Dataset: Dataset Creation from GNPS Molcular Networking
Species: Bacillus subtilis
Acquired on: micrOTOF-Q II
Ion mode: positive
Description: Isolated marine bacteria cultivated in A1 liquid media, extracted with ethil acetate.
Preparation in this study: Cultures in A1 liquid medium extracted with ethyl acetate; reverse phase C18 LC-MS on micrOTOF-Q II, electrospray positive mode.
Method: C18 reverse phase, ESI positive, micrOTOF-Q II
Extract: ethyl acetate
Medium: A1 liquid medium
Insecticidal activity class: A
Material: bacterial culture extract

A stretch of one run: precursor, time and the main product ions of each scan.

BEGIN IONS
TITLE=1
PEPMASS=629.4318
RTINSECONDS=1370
95.079 10
105.070 7
133.085 12
307.264 100
308.261 16
309.187 11
309.276 9
319.241 7
327.201 7
363.235 9
397.235 7
414.287 16
568.324 8
627.374 9
END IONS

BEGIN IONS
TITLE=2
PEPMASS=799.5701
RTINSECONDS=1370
95.080 6
109.020 6
109.097 5
355.259 14
356.263 9
373.265 19
374.270 9
375.280 5
443.338 12
461.346 100
462.344 18
END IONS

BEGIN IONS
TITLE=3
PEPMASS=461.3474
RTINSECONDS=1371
98.056 100
104.076 86
119.095 79
133.089 88
287.117 74
287.238 72
293.143 72
305.148 83
312.122 76
326.084 100
379.281 79
394.190 76
416.328 90
442.208 88
END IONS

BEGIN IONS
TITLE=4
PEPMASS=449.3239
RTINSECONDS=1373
91.049 66
98.057 61
109.094 100
111.039 49
120.043 51
126.047 74
133.082 67
281.207 54
314.224 59
349.095 56
353.133 53
363.298 52
386.218 51
430.266 56
END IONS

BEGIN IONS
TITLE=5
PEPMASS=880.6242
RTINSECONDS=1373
154.078 62
256.170 93
257.183 88
302.104 63
308.131 75
320.048 62
371.218 80
401.134 100
495.451 67
514.429 67
555.460 70
636.387 88
759.193 78
847.551 68
END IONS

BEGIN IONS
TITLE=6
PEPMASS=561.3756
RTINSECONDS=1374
131.080 51
143.082 52
260.191 53
289.158 53
293.145 58
297.213 77
319.282 66
321.245 71
338.239 56
376.092 51
426.203 53
439.224 73
521.356 72
559.339 100
END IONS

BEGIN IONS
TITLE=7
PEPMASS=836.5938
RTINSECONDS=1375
104.112 12
133.083 17
305.136 12
330.154 11
355.238 12
361.332 11
392.159 12
450.313 10
485.301 11
581.395 11
614.043 12
805.586 11
820.571 17
836.587 100
END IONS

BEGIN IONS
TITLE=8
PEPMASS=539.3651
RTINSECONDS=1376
118.081 44
277.206 91
321.252 40
340.320 100
371.260 47
415.139 49
426.121 56
457.350 59
474.792 39
509.382 41
520.285 47
523.385 49
536.313 41
537.300 51
END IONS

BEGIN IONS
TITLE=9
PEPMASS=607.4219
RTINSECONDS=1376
265.068 11
307.260 100
308.266 50
311.123 9
312.102 8
328.163 10
351.076 10
355.250 10
397.241 14
404.278 8
436.208 9
440.181 8
567.248 10
607.421 26
END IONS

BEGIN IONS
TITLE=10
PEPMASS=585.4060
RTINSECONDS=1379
105.064 13
107.071 9
144.037 11
146.077 10
270.034 17
277.200 9
307.264 100
308.271 15
309.186 14
309.285 14
338.093 10
355.290 10
400.330 10
441.279 9
END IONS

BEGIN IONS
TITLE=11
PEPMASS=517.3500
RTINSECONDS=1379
91.048 25
121.064 25
123.122 24
126.034 35
131.069 41
268.149 23
277.217 56
288.084 100
300.083 40
330.130 41
343.133 30
430.285 27
498.309 40
515.328 24
END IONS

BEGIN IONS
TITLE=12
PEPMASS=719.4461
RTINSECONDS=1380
105.065 100
134.077 19
269.150 18
277.205 19
302.163 19
313.149 18
357.273 18
409.238 28
431.265 21
462.140 23
473.283 20
716.494 19
717.511 28
719.449 38
END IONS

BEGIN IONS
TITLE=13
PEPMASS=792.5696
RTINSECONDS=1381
97.091 2
270.041 3
304.138 2
353.206 3
359.275 2
423.336 3
424.306 2
437.272 2
611.458 3
676.102 2
775.540 26
776.548 14
777.549 5
792.569 100
END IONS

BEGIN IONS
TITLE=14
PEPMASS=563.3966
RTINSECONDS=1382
91.052 6
95.082 12
105.064 9
107.081 7
109.099 11
283.164 5
307.264 100
308.264 23
309.260 12
365.316 6
397.245 6
425.264 6
447.230 7
546.368 8
END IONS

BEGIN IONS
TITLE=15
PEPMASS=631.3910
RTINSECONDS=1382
105.072 100
133.091 11
293.071 11
307.277 36
308.254 11
373.260 14
454.346 11
495.317 10
501.333 11
509.590 11
544.313 14
608.372 15
613.450 16
629.456 14
END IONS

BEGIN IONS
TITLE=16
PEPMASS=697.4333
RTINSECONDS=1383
105.067 100
106.072 8
107.078 10
121.070 6
269.159 5
274.258 5
307.252 6
311.092 5
350.125 5
355.264 6
375.236 5
397.233 7
420.178 6
695.475 8
END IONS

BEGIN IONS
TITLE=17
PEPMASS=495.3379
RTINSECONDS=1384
93.071 23
103.058 23
105.073 39
121.059 30
130.046 51
133.085 44
277.212 100
278.220 38
309.187 31
321.233 57
385.222 27
439.274 24
441.309 24
493.211 26
END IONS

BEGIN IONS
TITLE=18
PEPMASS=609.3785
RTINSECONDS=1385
103.054 8
105.068 100
106.076 6
147.077 8
269.196 5
343.132 5
373.209 5
374.242 5
558.363 4
575.373 4
590.419 6
591.390 6
606.427 4
607.364 6
END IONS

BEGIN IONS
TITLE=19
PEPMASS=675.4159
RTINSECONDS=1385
103.050 5
105.068 100
106.070 12
283.169 5
373.211 13
END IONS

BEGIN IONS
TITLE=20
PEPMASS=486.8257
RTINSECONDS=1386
105.067 75
110.057 72
171.127 59
267.245 57
277.200 100
290.128 57
320.149 66
377.162 63
386.163 62
394.201 61
469.178 58
471.309 74
484.134 84
484.335 83
END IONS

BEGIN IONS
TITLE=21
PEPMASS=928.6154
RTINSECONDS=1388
104.109 39
277.204 43
307.174 42
324.117 100
326.168 42
370.119 37
432.114 40
437.325 38
438.292 39
452.166 39
488.176 51
513.299 50
516.340 52
630.298 38
END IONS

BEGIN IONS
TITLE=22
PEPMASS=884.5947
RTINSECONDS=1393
165.103 62
269.109 67
308.274 50
322.262 78
328.204 56
350.105 51
450.177 59
465.376 56
504.257 57
560.315 56
575.341 53
755.281 51
868.597 65
869.566 100
END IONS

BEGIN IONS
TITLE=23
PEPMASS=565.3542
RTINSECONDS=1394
103.051 14
105.067 100
106.080 7
147.081 9
269.134 6
270.032 4
291.256 5
324.110 4
373.214 7
531.174 6
563.287 4
END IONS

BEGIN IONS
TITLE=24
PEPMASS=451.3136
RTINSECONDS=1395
91.046 39
92.066 42
95.086 48
119.076 42
131.085 40
277.187 70
315.196 41
318.013 42
339.249 54
413.262 39
414.302 70
415.290 100
416.246 45
449.418 59
END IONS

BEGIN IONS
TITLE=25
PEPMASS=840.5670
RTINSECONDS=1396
121.062 9
131.069 12
133.082 8
147.115 7
277.213 21
278.205 5
319.252 5
399.241 5
543.177 6
823.538 12
824.549 26
825.552 32
826.530 7
840.569 100
END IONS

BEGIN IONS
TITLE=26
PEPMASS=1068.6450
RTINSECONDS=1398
87.033 5
105.068 34
133.082 5
343.134 12
373.208 7
470.206 6
485.234 8
517.146 6
597.491 6
664.321 7
770.463 5
775.312 6
1052.591 8
1068.648 100
END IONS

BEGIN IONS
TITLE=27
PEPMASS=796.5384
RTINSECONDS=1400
117.095 1
121.060 1
133.091 2
259.201 1
277.219 2
278.216 2
321.234 2
338.269 1
339.265 1
397.242 1
779.509 17
780.521 10
781.525 6
796.541 100
END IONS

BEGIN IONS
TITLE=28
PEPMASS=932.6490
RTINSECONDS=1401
270.096 81
293.042 74
307.292 66
308.280 85
316.170 82
323.100 66
414.090 71
414.244 66
452.021 81
456.334 77
537.244 73
544.240 85
620.388 100
676.464 94
END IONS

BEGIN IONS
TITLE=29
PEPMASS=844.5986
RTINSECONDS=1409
95.077 20
98.110 18
110.052 19
270.031 27
307.262 100
316.144 20
332.817 22
338.164 18
339.268 18
454.169 18
576.369 17
810.572 22
828.541 31
844.601 78
END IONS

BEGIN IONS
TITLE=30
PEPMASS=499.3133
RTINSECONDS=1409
103.057 7
105.072 100
106.073 16
112.071 12
121.058 9
285.187 8
295.160 8
313.232 8
337.922 8
367.233 10
373.211 9
474.068 8
483.358 46
484.392 14
END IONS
